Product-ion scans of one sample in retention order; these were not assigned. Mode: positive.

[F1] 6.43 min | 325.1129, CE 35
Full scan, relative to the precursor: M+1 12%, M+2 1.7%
127.131	7
145.054	9
163.073	15
223.061	3
247.084	4
253.097	10
258.913	15
268.161	3
271.016	29
288.143	13
288.848	100
307.072	7

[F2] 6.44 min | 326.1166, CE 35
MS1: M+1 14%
127.116	6
128.134	4
144.958	7
145.987	4
162.871	8
163.987	9
217.913	5
224.160	4
253.963	14
259.795	19
269.174	6
270.288	8
272.127	33
282.089	17
289.110	14
289.892	100
308.094	10

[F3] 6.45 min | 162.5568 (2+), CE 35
89.128	25
101.083	8
107.060	100
115.095	4
117.161	7
121.106	4
135.083	5
145.137	30

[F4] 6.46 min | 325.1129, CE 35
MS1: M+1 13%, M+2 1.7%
127.117	7
145.128	10
162.937	17
223.034	4
247.167	4
253.014	11
258.988	16
268.285	6
271.042	30
288.159	15
288.879	100
307.085	7

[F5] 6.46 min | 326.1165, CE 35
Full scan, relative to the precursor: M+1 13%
127.104	8
128.137	4
145.052	6
145.958	4
163.003	9
164.101	5
200.137	4
248.102	5
254.112	8
258.939	5
259.957	14
269.207	10
270.137	12
272.050	21
282.108	29
289.114	13
289.860	100
308.109	7

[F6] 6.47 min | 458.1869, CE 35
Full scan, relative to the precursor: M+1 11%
134.149	73
277.834	40
289.236	14
295.862	100
325.217	92
413.159	28
440.112	64

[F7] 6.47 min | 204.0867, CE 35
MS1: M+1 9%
96.079	21
97.095	3
114.010	67
126.045	36
138.114	28
144.044	6
150.129	7
156.150	21
168.022	100
186.175	47

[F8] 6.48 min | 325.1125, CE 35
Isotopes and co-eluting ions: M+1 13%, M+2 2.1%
127.058	9
145.017	12
162.968	21
199.105	3
216.863	4
222.993	3
246.994	5
253.131	10
258.780	17
268.163	10
269.257	3
270.981	31
288.302	16
288.918	100
307.012	8

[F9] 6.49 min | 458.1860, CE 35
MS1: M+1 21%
177.070	30
223.865	37
278.246	8
295.963	100
325.022	23
440.230	15

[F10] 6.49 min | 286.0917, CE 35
124.035	100

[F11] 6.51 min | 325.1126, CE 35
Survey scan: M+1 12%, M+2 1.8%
127.127	10
145.044	13
163.033	19
216.999	3
223.095	4
247.047	4
252.934	12
258.828	16
268.140	10
270.996	27
288.150	11
288.872	100
306.939	10

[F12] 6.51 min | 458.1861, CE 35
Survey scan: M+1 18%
134.099	57
288.895	8
296.051	100
335.521	50
341.602	27

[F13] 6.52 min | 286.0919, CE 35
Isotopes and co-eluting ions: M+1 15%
124.009	100

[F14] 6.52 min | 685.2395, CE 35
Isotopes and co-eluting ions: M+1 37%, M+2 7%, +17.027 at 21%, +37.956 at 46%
257.991	44
324.675	100
341.391	46
505.063	100
522.138	39

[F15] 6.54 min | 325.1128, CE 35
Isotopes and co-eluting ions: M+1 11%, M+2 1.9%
127.048	8
145.081	10
163.052	17
247.113	3
253.119	7
258.146	3
259.006	11
268.159	10
269.283	3
271.003	25
288.787	100
307.014	7

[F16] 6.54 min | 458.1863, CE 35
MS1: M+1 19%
134.152	12
211.200	14
246.239	15
249.131	11
278.039	27
289.206	21
293.088	21
295.811	100
396.369	40
430.349	9
439.916	8

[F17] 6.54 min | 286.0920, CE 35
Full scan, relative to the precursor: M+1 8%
124.033	100

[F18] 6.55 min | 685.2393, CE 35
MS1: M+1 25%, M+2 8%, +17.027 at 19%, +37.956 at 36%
341.296	26
342.140	23
343.991	26
464.125	29
653.053	100

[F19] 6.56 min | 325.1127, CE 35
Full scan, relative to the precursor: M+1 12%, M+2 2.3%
127.167	10
145.042	14
162.959	22
216.939	3
222.992	4
247.003	4
253.063	8
258.243	3
258.977	16
268.163	21
269.227	5
271.024	32
288.277	23
288.910	100
307.056	9

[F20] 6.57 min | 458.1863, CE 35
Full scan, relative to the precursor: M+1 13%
134.093	84
196.051	25
278.326	83
296.348	100
339.002	66
343.012	26
432.887	42

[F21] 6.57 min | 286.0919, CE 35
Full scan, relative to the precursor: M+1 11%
124.038	100

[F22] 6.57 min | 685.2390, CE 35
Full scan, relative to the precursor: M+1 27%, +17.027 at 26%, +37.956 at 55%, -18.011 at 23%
277.199	16
306.717	43
325.173	55
342.160	18
342.813	55
486.999	39
639.308	100

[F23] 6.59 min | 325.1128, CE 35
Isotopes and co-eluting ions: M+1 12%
127.123	12
145.016	14
163.011	20
223.016	4
247.103	4
253.039	11
259.025	10
268.210	27
269.340	8
271.007	35
288.246	24
288.888	100
307.125	9

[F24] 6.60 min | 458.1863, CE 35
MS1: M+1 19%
378.764	23
413.705	54
440.398	100
441.487	14

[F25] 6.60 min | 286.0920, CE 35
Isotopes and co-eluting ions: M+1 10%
124.028	100

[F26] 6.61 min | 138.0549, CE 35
92.070	100
94.048	51

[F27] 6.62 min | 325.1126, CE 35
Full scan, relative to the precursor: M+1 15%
127.017	12
144.979	13
163.008	24
199.149	3
216.951	3
247.086	7
253.131	11
259.093	12
268.175	36
269.160	14
271.053	35
288.327	30
288.939	100
307.041	9

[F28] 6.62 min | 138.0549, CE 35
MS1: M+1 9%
92.186	100
94.193	77
120.110	51
121.983	25

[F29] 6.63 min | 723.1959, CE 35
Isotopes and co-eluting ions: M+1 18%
221.045	17
396.666	71
442.027	29
501.081	55
535.663	38
554.112	32
561.069	47
632.682	100
640.646	81
704.955	42
705.631	51

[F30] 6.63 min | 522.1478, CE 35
163.080	10
179.990	100
324.980	5
486.752	5

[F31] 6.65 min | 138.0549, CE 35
91.873	26
94.087	33
120.012	100

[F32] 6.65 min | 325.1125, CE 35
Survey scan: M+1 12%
127.021	11
145.090	13
163.022	23
222.997	4
247.118	6
253.018	12
258.791	16
268.163	43
269.233	11
270.945	34
288.276	18
288.949	100
307.041	10

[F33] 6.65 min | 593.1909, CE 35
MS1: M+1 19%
249.120	7
273.083	4
284.917	79
309.000	20
311.019	24
363.235	4
386.788	3
395.365	3
404.908	17
417.055	3
439.679	4
440.407	7
441.016	17
443.061	31
447.158	5
460.777	100
538.572	4
574.915	36

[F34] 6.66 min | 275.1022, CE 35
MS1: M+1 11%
94.077	8
138.116	100
152.094	38
231.173	11

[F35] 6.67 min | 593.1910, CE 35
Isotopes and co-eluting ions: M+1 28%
217.075	4
231.078	5
248.925	9
285.016	100
291.014	6
309.001	21
311.085	19
329.013	27
381.223	8
386.942	4
404.869	32
416.872	7
440.790	30
442.985	33
447.131	9
460.791	100
556.596	6
574.940	32

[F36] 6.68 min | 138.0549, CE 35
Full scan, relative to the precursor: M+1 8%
69.025	15
92.043	76
93.987	28
120.094	100

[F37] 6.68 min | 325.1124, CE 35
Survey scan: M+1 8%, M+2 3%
97.107	3
127.052	10
145.082	15
147.103	3
163.067	23
216.967	3
223.180	4
247.050	5
253.117	10
258.877	18
268.202	78
269.254	20
271.028	35
288.298	20
288.908	100
307.000	9

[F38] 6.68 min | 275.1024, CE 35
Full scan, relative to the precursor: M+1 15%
94.108	9
138.075	100
152.074	37
231.132	11

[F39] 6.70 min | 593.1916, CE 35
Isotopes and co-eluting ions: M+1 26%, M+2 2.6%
231.223	4
255.101	4
284.853	72
290.785	5
308.896	20
310.925	25
328.986	18
363.075	3
381.085	9
387.024	8
404.977	19
416.947	11
422.917	4
440.858	29
442.908	29
460.826	100
574.968	32

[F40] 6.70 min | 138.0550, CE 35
94.222	100
120.152	33

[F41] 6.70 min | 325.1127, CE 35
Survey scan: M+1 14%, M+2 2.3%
127.035	12
145.049	21
162.961	36
223.007	3
253.082	9
258.864	17
268.193	98
269.200	21
270.965	37
288.223	18
288.943	100
307.144	7

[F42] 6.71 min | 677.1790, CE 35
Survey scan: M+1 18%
220.977	22
335.091	100
429.073	13
482.390	66
578.672	48

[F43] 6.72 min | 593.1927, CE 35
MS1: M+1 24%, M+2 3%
231.151	4
272.762	3
284.981	100
290.873	3
309.023	14
310.974	13
328.855	11
356.048	4
362.972	6
381.395	8
387.086	6
404.824	15
416.854	11
436.469	9
440.705	19
442.983	29
447.270	5
460.753	89
475.438	3
538.874	4
556.952	4
574.755	26

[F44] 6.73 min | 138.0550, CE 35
94.248	100

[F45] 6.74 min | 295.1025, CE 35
97.129	35
115.016	37
127.092	40
145.060	56
146.109	6
154.022	9
163.004	30
171.128	7
197.059	12
205.231	11
207.017	10
223.049	9
235.138	6
240.840	60
246.974	6
249.064	27
249.920	58
258.897	100
267.302	6
274.726	8
277.232	79
286.022	13

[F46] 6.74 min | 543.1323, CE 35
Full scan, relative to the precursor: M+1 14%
381.070	100

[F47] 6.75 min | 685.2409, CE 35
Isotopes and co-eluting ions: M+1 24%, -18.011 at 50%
251.201	21
324.950	100
445.118	96
486.678	39
505.853	28
639.334	19
647.131	42
649.757	46

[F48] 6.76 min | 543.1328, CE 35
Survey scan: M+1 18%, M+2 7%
381.145	100

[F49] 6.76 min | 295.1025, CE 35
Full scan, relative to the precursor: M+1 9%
97.110	5
115.007	40
127.106	79
145.108	45
154.141	10
163.079	8
184.169	4
216.943	7
223.003	10
229.001	8
232.931	4
249.166	92
250.134	66
251.033	5
257.920	14
258.966	100
263.252	10
266.138	3
276.969	61

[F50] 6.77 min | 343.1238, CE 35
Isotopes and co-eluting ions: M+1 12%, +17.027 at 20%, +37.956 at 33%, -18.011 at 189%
129.025	11
145.092	27
216.092	11
233.065	15
237.854	25
241.240	17
252.280	14
256.281	38
265.091	96
274.314	40
275.031	35
280.130	42
281.082	31
285.218	22
297.093	20
301.286	32
307.376	8
311.056	36
314.351	52
320.709	21
324.102	69
325.278	100

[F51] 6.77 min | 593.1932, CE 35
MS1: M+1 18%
231.126	13
248.989	6
261.153	6
284.799	82
328.951	24
355.941	20
363.004	7
381.273	47
386.827	10
404.812	21
416.794	6
427.795	10
436.463	15
437.325	24
440.859	8
442.655	23
447.269	30
460.904	100
538.649	6
557.221	9
575.060	51
576.372	10

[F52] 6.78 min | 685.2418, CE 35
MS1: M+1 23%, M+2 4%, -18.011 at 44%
271.141	71
272.112	16
289.000	14
304.198	63
373.442	53
397.130	32
429.923	18
461.480	18
462.737	100
492.256	38
520.437	65
523.205	7
639.168	15
643.751	58

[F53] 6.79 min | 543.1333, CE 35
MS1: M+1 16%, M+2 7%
381.058	100

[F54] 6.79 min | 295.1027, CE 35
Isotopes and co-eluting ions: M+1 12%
97.048	15
115.057	15
127.043	45
145.033	17
154.197	11
163.068	16
166.142	3
204.878	4
216.957	3
222.812	7
228.232	10
240.758	15
249.085	20
250.168	32
259.155	28
263.224	4
277.158	100

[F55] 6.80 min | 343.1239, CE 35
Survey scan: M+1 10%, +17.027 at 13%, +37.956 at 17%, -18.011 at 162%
145.123	19
163.204	19
180.186	28
181.137	8
186.868	21
222.016	12
228.261	6
244.260	15
245.145	6
259.001	14
263.049	4
264.063	27
275.224	20
278.215	18
299.015	4
314.362	11
315.758	15
325.080	100
326.093	10
333.683	51

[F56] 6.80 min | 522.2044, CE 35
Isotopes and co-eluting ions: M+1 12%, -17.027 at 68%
288.758	5
324.386	13
325.000	86
342.070	23
342.751	100
485.927	7
486.588	30
503.602	7
504.569	51

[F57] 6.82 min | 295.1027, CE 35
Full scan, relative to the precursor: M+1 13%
115.085	12
127.085	16
145.035	14
154.131	15
162.969	10
166.017	5
205.091	3
228.877	3
241.064	6
248.975	19
249.946	21
257.727	7
259.070	31
277.135	100

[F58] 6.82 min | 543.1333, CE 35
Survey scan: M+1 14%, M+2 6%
381.174	100

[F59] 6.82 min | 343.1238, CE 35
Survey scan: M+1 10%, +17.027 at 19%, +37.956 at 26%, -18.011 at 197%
120.145	18
144.114	7
144.935	18
163.150	10
170.168	8
183.069	10
184.181	8
222.200	11
236.018	13
238.204	11
241.124	11
269.316	9
274.937	15
278.827	14
280.144	12
290.892	14
297.186	21
302.052	16
306.944	17
310.914	12
325.139	100
333.904	11

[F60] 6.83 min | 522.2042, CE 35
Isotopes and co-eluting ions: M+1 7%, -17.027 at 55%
162.841	4
180.085	5
288.986	7
325.094	86
341.819	12
342.741	100
450.691	3
486.029	3
486.755	19
503.451	3
504.497	60

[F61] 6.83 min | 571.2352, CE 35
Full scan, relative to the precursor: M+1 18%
186.206	4
204.165	85
222.008	9
350.156	100
367.985	17
407.051	5
425.072	26
541.608	22
542.533	4
553.025	26

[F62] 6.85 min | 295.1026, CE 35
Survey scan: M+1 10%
97.107	16
127.107	18
145.099	16
162.901	7
166.145	5
174.125	3
241.045	8
249.061	67
250.167	36
258.867	38
277.138	100

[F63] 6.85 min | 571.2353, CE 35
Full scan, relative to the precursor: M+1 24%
186.078	5
204.194	90
222.030	9
350.148	100
367.943	13
407.060	6
425.007	31
539.636	3
541.612	34
542.399	3
553.067	27
561.494	4

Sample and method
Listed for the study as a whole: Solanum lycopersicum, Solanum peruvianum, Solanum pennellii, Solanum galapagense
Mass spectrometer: LTQ-FT (Thermo Fisher Scientific)
Run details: organism: Solanum galapagense; cultivar: LA1408; tissue: fruit
Dataset: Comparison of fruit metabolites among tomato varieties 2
